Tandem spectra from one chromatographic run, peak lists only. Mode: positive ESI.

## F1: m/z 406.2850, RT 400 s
388.311(999)
325.230(204)
277.104(196)
74.067(181)
389.306(137)
370.229(132)
283.066(122)
74.062(114)
127.071(109)
297.216(103)
325.257(103)
365.146(101)
389.319(96)
183.018(95)
231.143(95)
259.911(95)
187.086(82)
98.990(80)
367.121(80)
308.059(74)
366.745(74)
91.056(72)
145.103(72)
178.127(72)
389.190(72)
101.121(69)
299.169(69)
314.088(69)

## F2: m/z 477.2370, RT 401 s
297.296(999)
297.284(675)
298.296(289)
100.114(248)
379.302(206)
349.201(176)
477.233(148)
198.188(133)
391.141(128)
298.284(125)
378.292(124)
362.314(117)
377.279(116)
280.278(116)
280.219(113)
360.154(103)
379.288(102)
280.205(100)
223.075(97)
279.216(89)
280.180(89)
380.324(88)
179.152(86)
199.154(78)
297.204(75)
281.263(70)
282.282(67)
195.110(63)

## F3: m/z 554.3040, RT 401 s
456.358(999)
457.362(264)
536.322(80)
374.351(59)
537.320(45)

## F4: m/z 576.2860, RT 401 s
374.352(999)
375.359(856)
396.227(688)
494.345(436)
374.370(428)
93.076(352)
207.071(336)
401.444(302)
185.096(277)
211.071(277)
458.768(277)
532.217(277)
541.297(252)
565.557(252)
147.080(243)
547.301(235)
559.301(235)
357.224(227)
428.127(227)
473.360(227)
251.126(218)
360.174(218)
505.343(218)
532.262(218)
229.128(201)
292.277(201)
317.158(201)
460.206(201)

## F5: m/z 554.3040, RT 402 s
456.358(999)
457.364(346)
536.313(109)
374.357(65)
537.325(51)
456.387(46)

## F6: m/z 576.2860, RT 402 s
374.354(999)
494.246(801)
494.334(633)
531.235(389)
306.099(343)
465.557(328)
441.793(313)
409.308(305)
512.237(297)
375.363(290)
482.215(282)
324.105(267)
388.294(259)
219.137(244)
367.215(221)
417.283(221)
296.153(214)
538.328(214)
292.279(206)
332.232(198)
408.665(191)
450.335(183)
146.093(175)
202.101(175)
326.172(175)
456.406(175)
537.791(175)
425.221(168)

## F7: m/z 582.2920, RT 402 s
144.064(999)
322.236(358)
323.245(286)
460.115(175)
388.264(170)
370.259(168)
370.272(158)
565.315(153)
521.241(128)
126.058(123)
341.206(123)
548.949(113)
140.076(103)
204.138(103)
494.303(103)
320.274(95)
250.176(88)
305.186(85)
388.282(84)
162.079(83)
195.142(83)
305.172(83)
501.358(83)
542.335(83)
481.377(80)
567.240(80)
340.153(78)
341.161(78)

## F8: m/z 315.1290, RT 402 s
187.077(999)
199.077(322)
131.088(186)
171.085(171)
145.070(117)
213.101(96)
252.196(89)
275.185(89)
157.063(83)
119.092(81)
211.043(81)
251.179(76)
270.153(75)
171.079(74)
251.171(73)
174.075(67)
145.063(65)
240.155(59)
214.132(57)
111.012(53)
125.102(53)
299.118(53)
112.111(51)
172.083(51)
135.027(49)
173.067(49)
198.013(49)
265.054(47)

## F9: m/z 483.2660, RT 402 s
319.013(999)
236.934(717)
483.261(444)
401.100(344)
320.025(179)
417.223(140)
209.049(136)
319.031(128)
59.053(110)
401.078(107)
144.981(104)
227.141(101)
123.084(97)
237.943(94)
209.040(90)
466.369(90)
443.215(78)
394.223(76)
303.128(74)
184.136(71)
210.070(71)
382.980(71)
425.977(71)
203.101(69)
289.208(69)
91.053(64)
364.201(64)
454.207(64)

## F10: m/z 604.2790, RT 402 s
604.277(999)
403.365(466)
113.122(443)
487.319(267)
133.087(233)
410.248(227)
244.092(216)
428.264(216)
452.977(205)
366.199(193)
379.070(187)
551.332(176)
445.121(170)
510.818(165)
322.310(159)
331.175(159)
383.160(159)
439.239(159)
277.118(153)
516.163(153)
316.175(148)
377.077(148)
132.051(142)
207.071(142)
563.166(142)
264.085(136)
342.222(136)
523.134(136)

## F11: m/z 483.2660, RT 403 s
236.939(999)
319.017(580)
401.098(277)
209.051(256)
319.032(216)
309.146(137)
140.092(99)
192.955(92)
427.204(83)
209.038(77)
320.027(76)
167.122(74)
200.989(72)
227.060(72)
285.045(72)
154.978(68)
145.100(65)
174.923(65)
385.241(65)
259.139(63)
257.019(61)
318.260(59)
142.943(58)
202.975(58)
428.427(56)
184.177(54)
438.996(54)
112.052(52)

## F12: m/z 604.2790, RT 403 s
401.153(999)
265.114(987)
352.255(928)
274.065(874)
398.050(874)
407.119(785)
428.259(767)
396.207(732)
157.103(713)
385.180(678)
530.278(642)
442.295(624)
87.048(606)
560.242(606)
561.259(606)
559.248(589)
429.272(571)
439.928(571)
149.023(553)
526.293(553)
353.171(535)
418.984(535)
531.264(535)
511.260(517)
250.139(482)
476.208(482)
326.171(464)
428.274(446)

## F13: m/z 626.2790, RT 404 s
229.052(999)
615.516(900)
477.254(703)
207.103(670)
316.211(659)
474.558(637)
513.627(626)
390.105(549)
207.070(505)
445.300(505)
606.352(483)
158.005(472)
599.345(428)
200.147(395)
418.223(395)
416.143(373)
210.120(351)
161.078(329)
268.171(307)
317.129(307)
545.630(307)
562.122(307)
422.826(285)
423.096(285)
500.245(285)
582.358(285)
383.236(274)
445.174(274)

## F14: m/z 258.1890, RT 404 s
243.204(999)
202.155(562)
228.171(562)
186.127(512)
149.100(462)
158.107(462)
173.119(462)
174.126(462)
212.055(462)
172.082(449)
172.097(449)
240.160(449)
242.179(424)
210.124(412)
244.129(399)
213.153(387)
215.013(387)
236.916(387)
107.087(375)
156.090(362)
158.077(325)
176.006(312)
242.193(312)
132.079(300)
218.089(287)
106.072(275)
172.119(275)
201.146(275)

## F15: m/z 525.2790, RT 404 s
247.074(999)
247.060(241)
301.125(200)
452.764(194)
302.121(189)
121.110(180)
481.388(167)
363.250(157)
485.306(156)
109.110(119)
287.180(117)
203.081(112)
303.241(103)
402.091(99)
129.052(97)
402.119(92)
483.252(88)
336.213(84)
361.237(84)
495.268(84)
301.113(76)
184.169(75)
293.839(73)
345.769(73)
354.130(73)
474.904(70)
301.098(68)
196.172(66)

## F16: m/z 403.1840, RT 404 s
165.096(999)
304.178(599)
140.062(542)
140.076(542)
84.050(447)
225.148(352)
83.092(323)
368.236(323)
183.113(314)
209.134(314)
211.134(295)
216.117(285)
241.072(257)
329.168(257)
345.145(257)
357.229(257)
104.104(247)
177.137(247)
276.942(247)
303.219(238)
386.088(238)
322.144(228)
230.112(219)
317.172(209)
321.932(209)
331.127(209)
339.249(209)
136.077(200)

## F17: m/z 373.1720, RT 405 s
292.281(999)
332.234(524)
251.091(481)
210.197(365)
232.832(287)
332.247(265)
169.010(208)
253.119(208)
333.189(206)
112.114(204)
194.120(180)
232.165(180)
241.131(176)
291.241(171)
271.087(148)
316.275(143)
109.052(139)
231.210(139)
333.176(125)
187.150(116)
263.126(116)
108.048(111)
128.006(111)
157.083(111)
224.908(111)
261.110(111)
210.055(106)
248.120(106)

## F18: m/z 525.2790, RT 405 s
247.071(999)
301.116(611)
345.253(485)
346.248(180)
301.128(164)
210.128(161)
250.141(143)
203.078(131)
309.146(114)
345.232(104)
319.134(103)
473.769(103)
216.103(98)
229.060(95)
447.257(93)
345.101(88)
453.836(83)
515.770(79)
145.098(74)
479.232(74)
145.089(67)
218.038(67)
312.273(67)
385.819(67)
203.062(64)
353.176(62)
367.206(62)
498.192(62)

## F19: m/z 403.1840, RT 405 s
140.071(999)
317.048(410)
313.154(302)
365.200(251)
376.074(237)
221.056(216)
159.061(208)
276.147(201)
303.209(194)
236.096(187)
237.060(187)
240.079(187)
263.188(187)
363.043(187)
386.218(187)
112.111(180)
129.077(180)
194.112(180)
263.133(180)
343.239(180)
386.707(180)
149.037(172)
211.116(172)
275.074(172)
223.134(165)
88.036(158)
257.048(158)
317.861(158)

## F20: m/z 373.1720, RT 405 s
292.268(999)
292.285(968)
169.024(881)
373.175(825)
169.006(768)
332.229(701)
210.196(508)
333.168(407)
313.933(339)
97.069(328)
251.096(328)
280.112(316)
292.837(316)
247.061(305)
273.120(305)
357.155(305)
273.078(294)
162.084(283)
209.073(283)
217.110(283)
335.148(283)
337.222(283)
84.959(271)
208.919(271)
247.098(271)
291.119(271)
328.184(271)
112.073(260)

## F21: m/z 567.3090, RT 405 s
303.148(999)
304.153(217)
471.282(53)

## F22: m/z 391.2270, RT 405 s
127.074(999)
302.230(265)
120.084(210)
81.079(192)
328.223(189)
184.985(176)
350.153(164)
268.068(146)
373.218(134)
220.145(128)
210.086(125)
190.124(116)
363.258(116)
208.161(110)
333.158(110)
104.106(100)
265.193(94)
104.058(91)
299.103(91)
207.973(88)
238.064(88)
120.070(85)
268.078(85)
147.088(82)
149.097(79)
183.117(79)
237.148(79)
85.065(76)

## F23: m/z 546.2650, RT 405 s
265.190(999)
265.202(328)
266.204(107)
287.177(104)
341.163(81)
505.282(79)
218.160(74)
538.292(74)
436.256(66)
525.286(63)
288.176(58)
236.154(56)
274.194(51)
101.040(47)
537.299(44)
266.189(44)
523.269(42)
513.322(41)

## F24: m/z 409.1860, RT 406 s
233.158(999)
308.053(981)
318.107(955)
168.113(906)
349.158(906)
392.284(851)
251.091(740)
238.048(721)
369.193(721)
266.166(684)
85.040(629)
324.125(629)
247.124(610)
221.079(573)
223.179(555)
128.064(537)
202.088(518)
357.215(518)
195.079(500)
245.943(500)
249.112(500)
316.106(500)
320.132(500)
114.100(481)
327.136(481)
212.235(462)
262.120(462)
265.183(462)

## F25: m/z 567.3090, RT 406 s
303.147(999)
304.149(94)
287.180(41)

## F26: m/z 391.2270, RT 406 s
127.077(999)
350.157(402)
127.070(313)
328.230(182)
264.127(181)
208.169(180)
267.071(138)
351.152(134)
120.078(133)
212.067(123)
120.088(101)
275.193(100)
268.064(98)
291.175(98)
286.149(93)
279.214(89)
103.062(86)
135.081(82)
166.093(82)
145.024(70)
174.089(64)
285.154(64)
112.115(61)
117.065(61)
351.230(61)
182.051(59)
226.181(59)
100.044(57)

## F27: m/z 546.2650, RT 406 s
265.191(999)
505.271(170)
505.288(142)
266.190(140)
533.814(106)
501.400(98)
287.180(92)
284.771(72)
505.216(67)
434.228(53)
419.139(50)
423.713(50)
184.116(47)
172.137(46)
377.706(46)
384.074(44)
395.219(43)
183.105(40)
326.117(40)
346.171(40)
493.291(40)

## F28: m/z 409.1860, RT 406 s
282.030(999)
266.095(837)
324.711(648)
369.194(648)
320.117(634)
323.137(553)
369.208(526)
310.082(513)
147.021(500)
284.134(418)
123.116(391)
181.140(391)
234.075(391)
149.098(378)
248.150(351)
253.002(351)
210.186(337)
369.001(337)
240.210(324)
247.112(324)
317.027(324)
351.183(324)
207.094(310)
391.345(310)
241.168(297)
333.175(297)
123.998(283)
125.018(283)

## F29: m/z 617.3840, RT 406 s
287.175(999)
132.074(466)
588.796(237)
353.229(216)
340.194(159)
287.161(153)
329.133(132)
596.300(129)
486.752(126)
353.244(124)
487.693(123)
209.058(120)
523.287(108)
588.830(105)
492.281(99)
499.094(99)
545.144(96)
239.153(90)
527.431(90)
354.197(87)
458.134(84)
150.973(78)
442.096(75)
454.310(75)
242.185(72)
354.227(72)
387.165(72)
430.090(72)

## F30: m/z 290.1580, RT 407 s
105.035(999)
173.057(224)
172.086(191)
185.092(172)
77.040(125)
245.204(69)
173.065(69)
150.125(62)
171.077(61)
195.125(55)
244.219(53)
203.113(51)
107.050(49)
100.112(48)
143.087(48)
290.160(47)
119.092(46)
167.104(41)

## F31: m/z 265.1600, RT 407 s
101.033(999)
149.026(624)
138.125(227)
183.112(210)
208.117(172)
101.041(151)
83.088(145)
121.100(141)
222.125(109)
95.089(90)
208.032(90)
138.132(87)
210.132(86)
196.118(83)
236.154(81)
207.037(80)
93.069(78)
95.056(66)
166.127(64)
96.083(57)
223.142(56)
102.043(55)
236.139(53)
81.074(51)
191.998(50)
83.094(45)
175.150(42)
121.107(41)

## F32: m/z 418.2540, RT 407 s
136.061(999)
400.271(137)
137.069(80)

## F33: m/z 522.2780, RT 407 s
442.344(999)
443.349(357)
221.031(60)

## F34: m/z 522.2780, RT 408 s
442.342(999)
443.345(255)

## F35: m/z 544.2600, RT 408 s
462.213(999)
462.194(304)
463.209(182)
395.177(130)
217.173(126)
469.318(126)
163.074(117)
460.285(112)
385.652(99)
416.157(99)
440.309(89)
380.124(88)
527.235(83)
438.302(70)
407.986(67)
464.274(63)
287.187(61)
433.164(61)
460.330(58)
288.079(56)
307.135(56)
329.134(56)
348.095(56)
361.070(56)
372.176(56)
382.246(56)
517.258(56)
281.088(54)

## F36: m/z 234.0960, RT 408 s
115.053(999)
115.060(848)
116.061(808)
142.067(768)
192.140(664)
146.069(545)
122.066(476)
153.930(442)
150.092(417)
162.128(340)
135.045(328)
142.062(287)
152.015(281)
219.085(281)
173.064(272)
134.100(255)
219.101(249)
91.054(247)
123.013(247)
143.074(247)
140.046(230)
145.064(230)
194.062(230)
132.089(213)
217.104(213)
93.001(204)
139.020(204)
135.039(199)

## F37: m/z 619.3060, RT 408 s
431.803(999)
319.200(623)
528.197(515)
418.361(426)
580.410(426)
576.344(406)
221.122(396)
418.387(356)
459.699(346)
492.226(336)
457.227(326)
611.335(317)
602.179(297)
130.039(277)
422.666(277)
309.240(267)
368.141(267)
565.214(267)
512.810(257)
98.058(247)
227.135(247)
284.122(247)
359.182(247)
484.196(247)
549.320(247)
245.122(237)
287.176(237)
292.124(237)

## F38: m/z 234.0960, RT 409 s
115.055(999)
142.062(968)
219.104(927)
142.073(783)
91.052(467)
115.061(460)
129.069(443)
175.060(408)
116.055(345)
105.072(328)
136.053(320)
136.111(320)
110.066(312)
115.049(312)
156.096(271)
205.107(230)
192.153(222)
211.122(222)
156.069(213)
199.041(213)
191.086(205)
70.045(197)
152.093(197)
156.083(197)
161.024(180)
162.047(180)
206.095(180)
100.078(172)

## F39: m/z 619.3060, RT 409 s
454.324(999)
112.112(831)
297.690(673)
276.166(640)
601.255(606)
329.138(550)
575.291(449)
248.875(382)
280.139(370)
521.241(370)
532.335(370)
364.042(359)
579.305(348)
182.128(337)
365.140(325)
534.284(314)
393.124(303)
450.162(303)
468.285(303)
569.800(303)
425.048(292)
543.145(292)
313.112(280)
374.203(280)
601.278(280)
199.146(269)
491.154(269)
491.771(269)

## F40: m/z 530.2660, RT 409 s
397.181(999)
416.161(908)
393.147(869)
300.294(856)
485.215(726)
271.162(636)
188.072(597)
486.240(545)
515.232(545)
523.215(532)
448.225(519)
269.198(493)
316.121(467)
521.790(467)
136.082(415)
228.144(376)
86.099(363)
163.114(337)
277.087(337)
502.298(337)
508.784(337)
250.166(324)
282.073(324)
344.137(324)
495.265(324)
187.045(311)
353.048(311)
416.212(311)

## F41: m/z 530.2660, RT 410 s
521.779(999)
365.181(944)
486.346(817)
488.784(763)
450.374(654)
393.156(636)
486.172(617)
489.280(599)
115.959(581)
395.220(563)
447.254(545)
448.165(545)
489.175(545)
512.173(527)
318.103(490)
178.095(472)
169.125(454)
403.097(454)
409.164(454)
418.219(454)
446.251(454)
505.611(454)
103.075(436)
192.100(436)
342.231(436)
123.076(418)
288.129(418)
324.192(418)

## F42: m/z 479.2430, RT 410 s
207.066(999)
149.028(720)
180.104(681)
461.245(643)
256.148(624)
207.077(439)
147.046(416)
403.201(407)
471.231(397)
238.214(378)
335.119(369)
278.171(359)
167.068(340)
291.157(340)
361.714(340)
274.190(331)
229.044(322)
356.113(322)
129.058(312)
155.072(293)
287.140(284)
274.203(274)
185.083(255)
287.018(255)
349.202(255)
443.253(255)
238.084(246)
428.892(246)

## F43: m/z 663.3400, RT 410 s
646.346(999)
492.131(961)
158.088(810)
545.156(640)
329.187(622)
537.776(565)
462.409(528)
587.758(528)
281.010(490)
554.083(490)
645.216(490)
628.322(471)
645.400(471)
412.277(452)
578.315(452)
118.081(433)
177.115(433)
385.221(414)
420.040(414)
542.096(414)
645.383(414)
646.360(411)
449.178(396)
606.700(396)
308.093(377)
348.182(377)
371.214(377)
493.252(377)

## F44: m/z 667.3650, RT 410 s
435.738(999)
216.108(793)
481.293(758)
625.288(638)
631.282(569)
553.735(517)
410.255(500)
558.979(500)
369.192(482)
395.217(482)
353.255(465)
395.294(448)
86.090(431)
425.211(431)
540.032(431)
651.318(413)
180.034(396)
183.035(379)
433.719(379)
503.246(379)
591.310(379)
598.837(379)
606.185(379)
618.349(379)
619.581(379)
525.156(362)
603.280(362)
231.141(345)

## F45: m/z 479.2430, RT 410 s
98.028(999)
479.237(806)
447.255(639)
361.210(582)
256.163(434)
207.072(377)
305.255(377)
279.155(328)
297.204(328)
398.237(328)
67.056(311)
289.133(303)
133.065(287)
157.123(279)
462.265(279)
289.189(254)
153.075(246)
395.245(246)
415.363(246)
121.101(229)
330.137(229)
351.166(221)
189.049(205)
370.036(205)
438.175(205)
443.242(205)
349.188(197)
375.174(197)

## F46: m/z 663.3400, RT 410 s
617.234(999)
548.087(962)
582.173(703)
383.168(610)
569.268(555)
577.212(536)
540.165(518)
147.072(500)
308.068(500)
383.126(500)
133.098(481)
480.266(481)
501.188(481)
622.739(481)
636.369(481)
538.242(462)
551.309(462)
580.169(462)
450.215(444)
617.196(444)
642.821(444)
597.323(425)
469.287(407)
128.070(388)
453.150(388)
470.736(388)
521.227(388)
177.111(370)

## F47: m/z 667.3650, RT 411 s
303.237(999)
135.080(699)
485.757(649)
658.856(616)
623.420(600)
503.323(566)
583.347(550)
389.212(533)
369.100(466)
390.177(466)
393.166(466)
442.235(466)
543.744(466)
545.011(466)
503.278(416)
327.806(400)
516.203(400)
269.082(383)
295.088(383)
302.084(383)
207.068(366)
483.199(366)
575.192(366)
581.188(366)
115.080(350)
375.169(350)
535.357(350)
565.259(350)

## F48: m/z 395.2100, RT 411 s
167.116(999)
253.194(650)
314.174(420)
335.268(408)
124.110(345)
142.079(345)
237.027(310)
354.229(259)
210.127(253)
289.140(253)
237.124(241)
167.108(240)
97.039(228)
150.094(224)
223.148(218)
117.074(201)
190.125(201)
143.116(195)
107.084(190)
377.240(190)
232.131(178)
195.119(172)
95.093(167)
124.043(167)
285.189(167)
185.105(161)
194.130(161)
251.026(161)

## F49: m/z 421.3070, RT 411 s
403.335(999)
403.320(277)
303.247(205)
305.211(198)
321.247(160)
269.093(150)
321.269(131)
224.154(115)
241.044(105)
196.131(94)
261.133(94)
322.226(94)
323.067(94)
404.331(94)
308.195(87)
322.262(85)
340.269(85)
421.311(85)
256.197(81)
177.142(79)
233.066(70)
287.152(67)
265.168(63)
149.031(61)
163.074(61)
248.115(61)
333.208(61)
408.049(61)

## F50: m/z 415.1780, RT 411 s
374.230(999)
374.204(680)
361.069(482)
369.219(439)
374.185(370)
271.124(362)
375.159(353)
288.229(336)
299.042(336)
136.111(327)
184.129(310)
221.156(310)
128.109(293)
202.108(293)
204.944(276)
148.056(258)
269.024(258)
347.186(250)
406.279(250)
205.155(224)
335.159(224)
374.256(224)
217.200(215)
299.106(215)
317.162(215)
334.211(215)
141.071(207)
160.113(207)

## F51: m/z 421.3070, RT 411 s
403.334(999)
321.253(304)
404.349(279)
321.265(257)
349.213(216)
81.044(180)
404.337(119)
349.192(117)
139.052(91)
202.099(91)
122.066(85)
238.212(82)
412.209(82)
145.108(69)
151.123(69)
348.180(69)
169.097(67)
293.144(65)
318.113(65)
98.100(61)
211.196(58)
376.177(58)
112.112(56)
246.123(56)
380.195(56)
227.094(54)
339.182(54)
339.217(54)

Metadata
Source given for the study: cover crops
Preparation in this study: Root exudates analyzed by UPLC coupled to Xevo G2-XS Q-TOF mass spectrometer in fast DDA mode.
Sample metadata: material: root exudate
Title: CoverCrop RootExudates LCMS/MS DDA
Keywords: cover crops
MassIVE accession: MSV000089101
